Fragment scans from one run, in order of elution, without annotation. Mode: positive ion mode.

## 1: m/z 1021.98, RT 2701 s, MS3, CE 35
TALL (25-100%):
1004.193 1007.050 1010.072
MEDIUM (5-25%):
794.360 940.364 965.250 983.151 988.947 1001.314 1010.806

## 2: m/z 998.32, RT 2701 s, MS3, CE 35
TALL (25-100%):
941.376 983.242 986.575
MEDIUM (5-25%):
879.843 942.560 945.953 949.376 959.496 965.204 978.089

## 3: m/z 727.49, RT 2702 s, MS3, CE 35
TALL (25-100%):
471.338 542.427 650.680 707.580
MEDIUM (5-25%):
641.535 680.367 687.461 708.302 710.209 713.433

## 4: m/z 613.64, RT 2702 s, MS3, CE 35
TALL (25-100%):
550.042 579.558 599.478
MEDIUM (5-25%):
432.239 473.023 520.891 583.172
SHORT (0-5%):
299.327 466.402 604.923

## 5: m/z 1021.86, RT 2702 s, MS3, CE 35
TALL (25-100%):
965.156 972.647 983.280 1001.302 1006.655 1010.175
MEDIUM (5-25%):
967.727 978.412 979.328 980.121

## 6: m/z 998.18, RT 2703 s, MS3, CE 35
TALL (25-100%):
982.892 986.592
MEDIUM (5-25%):
889.710 916.643 935.768 941.330 954.764 959.611 960.362 980.738

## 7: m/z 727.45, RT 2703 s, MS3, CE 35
TALL (25-100%):
620.616 646.199 650.495 662.392 687.507 707.605
MEDIUM (5-25%):
298.400 542.388 570.364 680.277

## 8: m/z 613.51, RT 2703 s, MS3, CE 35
TALL (25-100%):
546.565 599.321
MEDIUM (5-25%):
520.598 574.160 575.809 600.405
SHORT (0-5%):
583.557

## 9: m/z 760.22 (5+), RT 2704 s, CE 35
TALL (25-100%):
1888.544 1931.682 1974.072 1985.581 1987.665
MEDIUM (5-25%):
1944.759 1951.081 1963.478 1978.819 1984.609

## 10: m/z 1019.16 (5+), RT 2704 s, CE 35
TALL (25-100%):
1142.422 1938.306 1951.110 1953.625 1967.919 1974.487 1975.215 1984.370 1991.664 1997.013

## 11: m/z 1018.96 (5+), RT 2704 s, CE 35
TALL (25-100%):
1922.449 1947.302 1976.610 1977.324 1987.898 1992.438 1998.721
MEDIUM (5-25%):
1897.292 1957.655 1978.716

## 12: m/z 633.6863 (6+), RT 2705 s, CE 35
TALL (25-100%):
613.604 727.509
MEDIUM (5-25%):
606.442 748.973 766.662 884.397 1021.981 1961.296 1983.799 1992.710

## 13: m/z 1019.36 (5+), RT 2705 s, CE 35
TALL (25-100%):
762.116 888.141 903.471 936.405 1142.147 1142.818 1987.971 1996.514 1997.672
MEDIUM (5-25%):
1979.844

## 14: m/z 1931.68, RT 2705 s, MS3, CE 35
TALL (25-100%):
1839.699 1870.623 1883.618 1887.473 1905.573 1911.221 1915.981 1919.288 1925.995 1929.717

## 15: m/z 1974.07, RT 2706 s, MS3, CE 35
TALL (25-100%):
1905.093 1910.823 1953.026 1958.254 1967.198
MEDIUM (5-25%):
1930.291 1933.362 1945.619 1947.175 1972.152

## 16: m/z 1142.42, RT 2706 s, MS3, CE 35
TALL (25-100%):
1020.821
MEDIUM (5-25%):
742.105 985.010 985.625 1003.445 1006.588 1011.590 1045.392 1099.674 1124.530

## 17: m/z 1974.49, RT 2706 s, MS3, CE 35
TALL (25-100%):
1816.462 1895.210 1896.738 1914.417 1925.410 1945.915 1951.823 1953.947 1963.524 1968.734

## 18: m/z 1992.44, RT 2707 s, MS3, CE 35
TALL (25-100%):
1910.150 1914.052 1937.759 1961.949 1966.848 1974.854 1981.600 1984.717 1986.014
MEDIUM (5-25%):
1960.041

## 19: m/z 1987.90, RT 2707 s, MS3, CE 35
TALL (25-100%):
1874.847 1894.118 1929.301 1953.676 1962.248 1972.824 1975.172 1981.435 1983.989 1985.683

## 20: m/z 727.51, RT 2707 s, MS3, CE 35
TALL (25-100%):
542.304 650.497 707.651
MEDIUM (5-25%):
326.231 467.547 471.372 570.425 641.490 680.170 687.322

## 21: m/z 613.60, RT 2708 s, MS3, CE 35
TALL (25-100%):
579.377 599.552
MEDIUM (5-25%):
549.888 583.280
SHORT (0-5%):
370.899 603.632

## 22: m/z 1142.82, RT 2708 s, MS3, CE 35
TALL (25-100%):
1020.847
MEDIUM (5-25%):
583.370 584.586 920.361 948.281 985.354 1012.553 1021.793 1078.852 1088.867

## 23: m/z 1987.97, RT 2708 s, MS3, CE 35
TALL (25-100%):
1902.574 1904.013 1923.858 1930.240 1945.708 1951.792 1953.360 1957.218 1959.070 1979.349

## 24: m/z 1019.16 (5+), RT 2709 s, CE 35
TALL (25-100%):
762.060 888.199 936.340 1142.185 1142.805 1962.335 1981.271 1991.360 1994.596 1999.045

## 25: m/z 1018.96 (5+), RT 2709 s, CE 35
TALL (25-100%):
1962.944 1969.433 1973.059 1976.711 1991.840 1997.152 1998.037 1999.845
MEDIUM (5-25%):
1949.681 1980.518

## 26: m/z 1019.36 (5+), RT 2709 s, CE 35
TALL (25-100%):
762.029 888.633 903.399 936.495 1142.216 1143.000 1206.851 1929.473
MEDIUM (5-25%):
1404.049 1986.893

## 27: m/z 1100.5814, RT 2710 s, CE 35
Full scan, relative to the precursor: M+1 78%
TALL (25-100%):
594.397 838.473 871.595 1083.409
MEDIUM (5-25%):
365.310 577.410 609.481 821.524 870.987 968.586

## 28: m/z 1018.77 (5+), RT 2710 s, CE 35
TALL (25-100%):
1919.319 1921.141 1931.908 1956.808 1983.239 1986.657 1989.573 1992.994 1995.211 1997.795

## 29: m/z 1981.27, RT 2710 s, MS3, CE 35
TALL (25-100%):
1885.572 1937.565 1955.469 1978.144
MEDIUM (5-25%):
1938.610 1944.494 1962.022 1964.946 1973.045 1974.211

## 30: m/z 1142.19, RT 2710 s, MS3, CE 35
TALL (25-100%):
583.432 907.749 985.390 1020.759 1021.510
MEDIUM (5-25%):
938.848 998.114 1045.324 1069.447 1124.252

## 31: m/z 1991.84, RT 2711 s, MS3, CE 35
TALL (25-100%):
1943.943 1972.538 1984.905 1988.921
MEDIUM (5-25%):
1878.574 1930.358 1956.739 1968.722 1980.251 1988.007

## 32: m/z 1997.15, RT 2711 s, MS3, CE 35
TALL (25-100%):
1900.516 1941.896 1945.327 1947.631 1951.520 1957.732 1962.723 1967.511 1976.034 1987.317

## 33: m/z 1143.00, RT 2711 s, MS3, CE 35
TALL (25-100%):
1020.875 1021.775
MEDIUM (5-25%):
583.334
SHORT (0-5%):
884.725 976.797 1001.434 1011.650 1012.587 1078.355 1133.467

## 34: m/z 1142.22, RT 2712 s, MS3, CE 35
TALL (25-100%):
1020.783
MEDIUM (5-25%):
583.545 906.430 971.591 976.797 985.219 1006.712 1012.101 1045.795 1088.585

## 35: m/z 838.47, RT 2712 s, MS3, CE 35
TALL (25-100%):
594.479 609.358
MEDIUM (5-25%):
337.237 365.271 577.353 820.904 821.518
SHORT (0-5%):
512.441 591.475 706.760

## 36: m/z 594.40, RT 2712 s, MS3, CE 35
TALL (25-100%):
337.199 365.196 577.427
MEDIUM (5-25%):
230.228 252.144 440.352 462.508
SHORT (0-5%):
183.044 223.324 480.438

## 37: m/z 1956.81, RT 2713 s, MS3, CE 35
TALL (25-100%):
1925.021 1937.439 1940.356 1954.292
MEDIUM (5-25%):
1859.743 1897.946 1908.634 1919.799 1948.850 1951.721

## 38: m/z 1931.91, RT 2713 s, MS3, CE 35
TALL (25-100%):
1870.497 1886.780 1890.372 1904.718 1910.615 1913.926 1919.875
MEDIUM (5-25%):
1847.923 1918.543 1928.676

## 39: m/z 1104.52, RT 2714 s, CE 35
TALL (25-100%):
900.592 911.633 912.587 937.474 995.724 997.727 1035.126 1035.836 1053.890 1089.487

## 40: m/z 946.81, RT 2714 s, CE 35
TALL (25-100%):
880.360 881.554 900.506 908.330
MEDIUM (5-25%):
761.657 778.295 817.498 839.448 882.376 911.864

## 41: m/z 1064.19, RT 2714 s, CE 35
TALL (25-100%):
618.344 675.549 692.908 800.891 848.100 870.958 902.341 934.513 1045.698 1046.822

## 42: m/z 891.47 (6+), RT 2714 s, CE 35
TALL (25-100%):
826.740 854.890 964.346 1101.831 1139.616 1852.500 1946.075 1981.101 1992.948 1997.480

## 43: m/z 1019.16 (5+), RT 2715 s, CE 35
TALL (25-100%):
1939.029 1957.436 1963.589 1971.666 1974.261 1981.257 1982.817 1987.465 1988.962 1999.413

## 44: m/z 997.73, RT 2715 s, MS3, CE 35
TALL (25-100%):
524.307 881.606 894.690 900.412 911.717 912.732 937.506 950.718
MEDIUM (5-25%):
490.124 854.125

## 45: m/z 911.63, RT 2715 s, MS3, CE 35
TALL (25-100%):
867.762 868.828 893.754 894.638
MEDIUM (5-25%):
504.483 579.613 600.550 738.761 796.526 833.663

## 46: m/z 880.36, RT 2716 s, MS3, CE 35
TALL (25-100%):
405.557 731.558 736.103 749.058 773.718 785.908 793.459 847.411
MEDIUM (5-25%):
721.440 817.731

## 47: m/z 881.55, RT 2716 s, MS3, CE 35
TALL (25-100%):
865.989 866.692
MEDIUM (5-25%):
310.237 570.534 669.445 811.859 812.947 818.669 854.143 870.959

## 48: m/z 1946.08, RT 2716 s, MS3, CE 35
TALL (25-100%):
1799.184 1879.370 1885.342 1895.706 1896.828 1928.546 1937.497 1939.445
MEDIUM (5-25%):
1927.532 1943.224

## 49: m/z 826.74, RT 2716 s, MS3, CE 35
TALL (25-100%):
600.187 684.986 766.585 773.339
MEDIUM (5-25%):
452.862 534.542 647.290 712.242 789.851 793.705

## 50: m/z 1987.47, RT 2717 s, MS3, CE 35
TALL (25-100%):
1897.714 1941.575 1957.718 1958.878 1961.721 1965.264 1973.015 1978.655 1981.271 1984.102

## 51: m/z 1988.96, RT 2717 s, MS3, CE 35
TALL (25-100%):
1903.555 1921.273 1942.316 1944.575 1953.350 1963.755 1966.934 1976.008 1983.498 1986.325

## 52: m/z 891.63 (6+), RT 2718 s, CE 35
TALL (25-100%):
790.220 818.757 826.812 874.242 942.136 964.360 1047.670 1102.054 1139.763 1998.953

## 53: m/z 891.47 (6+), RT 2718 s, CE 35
TALL (25-100%):
818.701 826.720 854.947 874.168 942.057 964.135 1047.426 1101.946 1139.559 1988.731

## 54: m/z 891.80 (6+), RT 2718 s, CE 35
TALL (25-100%):
790.268 819.263 826.883 855.042 874.250 942.407 964.314 1047.676 1101.786 1102.469

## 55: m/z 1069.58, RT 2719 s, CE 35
TALL (25-100%):
790.403 818.735 874.203 964.223 967.204 1004.829 1020.820 1047.637
MEDIUM (5-25%):
972.714 1042.729

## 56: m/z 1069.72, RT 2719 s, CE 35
TALL (25-100%):
818.796 964.297 1020.970 1047.635
MEDIUM (5-25%):
778.293 874.249 965.148 972.859 1004.737 1005.443

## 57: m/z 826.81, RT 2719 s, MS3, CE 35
TALL (25-100%):
622.815 634.543 670.956 712.796 721.555 722.430 725.734 749.913 768.783 802.083

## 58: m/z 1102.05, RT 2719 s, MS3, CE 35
TALL (25-100%):
525.444 992.215 1006.758 1018.550 1030.303 1046.924 1053.237 1058.842 1084.709 1090.028

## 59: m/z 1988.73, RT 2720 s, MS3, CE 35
TALL (25-100%):
1807.284 1868.981 1921.101 1931.908 1945.168 1960.933 1965.740 1968.154 1972.161 1984.549

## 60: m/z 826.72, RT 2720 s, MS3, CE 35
TALL (25-100%):
691.172 721.668 744.496 745.772 773.196
MEDIUM (5-25%):
440.314 535.541 664.920 795.664 816.640

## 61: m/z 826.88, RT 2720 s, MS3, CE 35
TALL (25-100%):
600.045 680.448 725.548 744.585 769.036 773.305 778.168 785.783 808.975
MEDIUM (5-25%):
777.249

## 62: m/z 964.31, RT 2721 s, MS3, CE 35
TALL (25-100%):
818.698 875.991 907.469 946.917 955.967
MEDIUM (5-25%):
773.057 782.230 810.237 868.636 874.712

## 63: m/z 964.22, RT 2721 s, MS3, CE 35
TALL (25-100%):
810.506 818.867 858.892 868.533 889.253 933.088 946.616
MEDIUM (5-25%):
478.188 609.596 865.775

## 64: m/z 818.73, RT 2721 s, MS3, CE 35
TALL (25-100%):
801.926 810.197
MEDIUM (5-25%):
414.718 577.423 619.094 644.392 743.715 752.759 801.053 809.444

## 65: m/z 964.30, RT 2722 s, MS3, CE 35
TALL (25-100%):
818.764 898.122
MEDIUM (5-25%):
644.484 810.387 868.723 885.645 889.047 910.526 924.245 947.220

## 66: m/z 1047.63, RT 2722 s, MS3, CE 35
TALL (25-100%):
555.315 869.313 890.544 899.098 975.937 989.504 997.675 1004.939 1026.306 1035.686

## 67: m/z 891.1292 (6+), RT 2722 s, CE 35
TALL (25-100%):
790.166 818.725 826.791 855.006 874.332 942.055 964.291 1047.587 1101.904 1139.702

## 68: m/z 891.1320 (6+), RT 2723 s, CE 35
TALL (25-100%):
818.591 826.828 854.993 942.016 964.268 1101.907 1139.585 1966.314 1967.761 1976.527

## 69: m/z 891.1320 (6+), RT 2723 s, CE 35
TALL (25-100%):
818.727 826.880 854.974 874.304 942.188 964.139 964.771 1047.655 1102.094 1139.830

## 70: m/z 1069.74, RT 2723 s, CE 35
TALL (25-100%):
818.553 819.188 964.253 1004.952 1020.636 1021.428 1047.659
MEDIUM (5-25%):
790.278 874.003 967.256

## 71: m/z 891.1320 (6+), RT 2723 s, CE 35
TALL (25-100%):
1928.631 1955.272 1970.627 1979.772 1991.407 1994.416
MEDIUM (5-25%):
1900.891 1906.040 1950.684 1985.665

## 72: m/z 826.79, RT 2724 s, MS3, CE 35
TALL (25-100%):
467.573 725.750 773.468 793.311
MEDIUM (5-25%):
397.818 534.347 590.554 611.593 633.962 639.903

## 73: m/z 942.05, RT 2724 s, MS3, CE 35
TALL (25-100%):
831.565 837.856 842.284 857.030 866.348 881.322 888.591 899.349 919.256 928.719

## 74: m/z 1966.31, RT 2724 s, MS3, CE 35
TALL (25-100%):
1855.083 1898.239 1924.073 1927.082 1929.194 1943.636 1950.364
MEDIUM (5-25%):
1912.667 1946.937 1947.731

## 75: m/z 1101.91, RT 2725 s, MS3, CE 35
TALL (25-100%):
818.827 826.567 885.738 1030.446 1053.674 1058.073 1058.720 1075.829 1087.532 1090.031

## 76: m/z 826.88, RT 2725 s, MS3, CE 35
TALL (25-100%):
648.969 671.159 721.496 744.723 745.509 773.097 773.760 783.065 790.293 793.690

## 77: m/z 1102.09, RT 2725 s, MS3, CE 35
TALL (25-100%):
736.675 955.470 973.088 992.163 1009.846 1030.875 1035.941 1058.492 1059.605 1084.365

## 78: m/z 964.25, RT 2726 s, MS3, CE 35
TALL (25-100%):
644.456 752.700 886.660 898.536 938.295 947.242 955.740
MEDIUM (5-25%):
480.405 762.033 869.170

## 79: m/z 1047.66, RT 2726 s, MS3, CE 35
TALL (25-100%):
892.605 900.395 938.849 967.413 973.258 988.781 992.806 995.712 1004.727 1036.108

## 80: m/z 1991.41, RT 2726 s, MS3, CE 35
TALL (25-100%):
1968.168 1972.151 1984.682 1989.793
MEDIUM (5-25%):
1925.916 1948.034 1950.447 1973.380 1986.716 1987.503

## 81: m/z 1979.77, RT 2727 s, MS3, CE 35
TALL (25-100%):
1880.754 1917.912 1928.236 1951.138 1952.512 1956.044 1974.767
MEDIUM (5-25%):
1822.728 1940.115 1965.002

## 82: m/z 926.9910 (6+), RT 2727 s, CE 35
TALL (25-100%):
818.658 880.284 882.781 964.275 995.612 1118.932 1173.310 1210.930 1997.347
MEDIUM (5-25%):
909.039

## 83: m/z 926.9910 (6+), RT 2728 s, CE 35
TALL (25-100%):
880.195 908.405 964.254 1210.881 1960.675 1971.984 1989.257 1991.487 1993.323 1994.740

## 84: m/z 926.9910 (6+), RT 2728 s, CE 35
TALL (25-100%):
818.731 880.404 882.715 908.593 964.370 981.243 995.723 1119.033 1173.499 1984.025

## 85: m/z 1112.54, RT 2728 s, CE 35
TALL (25-100%):
818.770 874.208 885.218 909.296 964.332 1020.613 1021.465 1076.087 1076.842 1102.215

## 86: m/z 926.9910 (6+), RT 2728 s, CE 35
TALL (25-100%):
1923.725 1933.777 1950.828 1959.555 1961.800 1965.593 1986.981 1993.116 1994.342 1998.960

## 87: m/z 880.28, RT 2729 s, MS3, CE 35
TALL (25-100%):
641.462 720.574 791.725 793.428 794.248 826.756 830.877 840.369 859.528 860.356

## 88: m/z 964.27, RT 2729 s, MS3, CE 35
TALL (25-100%):
618.829 644.332 781.631 782.307 790.208 818.567 819.169 898.218 946.746 955.851

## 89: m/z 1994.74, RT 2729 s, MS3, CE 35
TALL (25-100%):
1935.675 1943.789 1951.893 1965.649 1984.217 1986.440 1991.234
MEDIUM (5-25%):
1850.157 1939.268 1956.509

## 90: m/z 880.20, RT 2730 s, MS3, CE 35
TALL (25-100%):
614.648 748.289 775.435 851.886
MEDIUM (5-25%):
292.157 301.314 352.737 534.080 793.680 821.211

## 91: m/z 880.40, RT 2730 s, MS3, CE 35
TALL (25-100%):
671.959 711.589 729.503 738.358 772.661 791.738 807.745 811.850 839.540 846.331

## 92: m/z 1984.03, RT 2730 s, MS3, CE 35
TALL (25-100%):
1919.520 1928.663 1929.954 1956.531 1969.042 1979.275
MEDIUM (5-25%):
1935.701 1964.924 1977.563 1982.024

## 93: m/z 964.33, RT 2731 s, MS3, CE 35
TALL (25-100%):
502.281 641.450 737.175 781.521 810.222 818.751 819.453 833.705 885.640 937.616

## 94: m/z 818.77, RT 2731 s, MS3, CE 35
TALL (25-100%):
367.281 627.862 801.106 810.044
MEDIUM (5-25%):
339.480 436.410 450.250 453.092 531.265 577.528

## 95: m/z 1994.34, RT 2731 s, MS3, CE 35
TALL (25-100%):
1899.011 1947.418 1953.852 1967.150 1974.905 1980.182 1982.643 1983.611 1987.313
MEDIUM (5-25%):
1940.307

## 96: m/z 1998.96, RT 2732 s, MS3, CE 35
TALL (25-100%):
1938.066 1949.008 1966.646 1970.422 1975.478 1978.190 1981.751 1987.361 1988.469 1989.789

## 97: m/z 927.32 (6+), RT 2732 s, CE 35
TALL (25-100%):
818.590 880.270 882.825 908.310 964.287 981.321 995.650 1118.923 1173.248 1210.893

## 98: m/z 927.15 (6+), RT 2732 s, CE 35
TALL (25-100%):
1992.770 1997.782
MEDIUM (5-25%):
880.328 1933.741 1937.668 1938.305 1952.081 1969.024 1976.162 1984.773

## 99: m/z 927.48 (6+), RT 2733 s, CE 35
TALL (25-100%):
818.760 880.317 882.801 908.551 964.781 995.715 1118.808 1173.320 1211.031 1959.524

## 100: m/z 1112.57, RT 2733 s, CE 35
TALL (25-100%):
818.845 874.411 909.302 945.326 964.379 1020.789 1070.197 1076.394 1079.444 1093.862

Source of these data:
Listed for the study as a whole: food metagenome, blank sample
Acquired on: LTQ-FT (Thermo Fisher Scientific)
This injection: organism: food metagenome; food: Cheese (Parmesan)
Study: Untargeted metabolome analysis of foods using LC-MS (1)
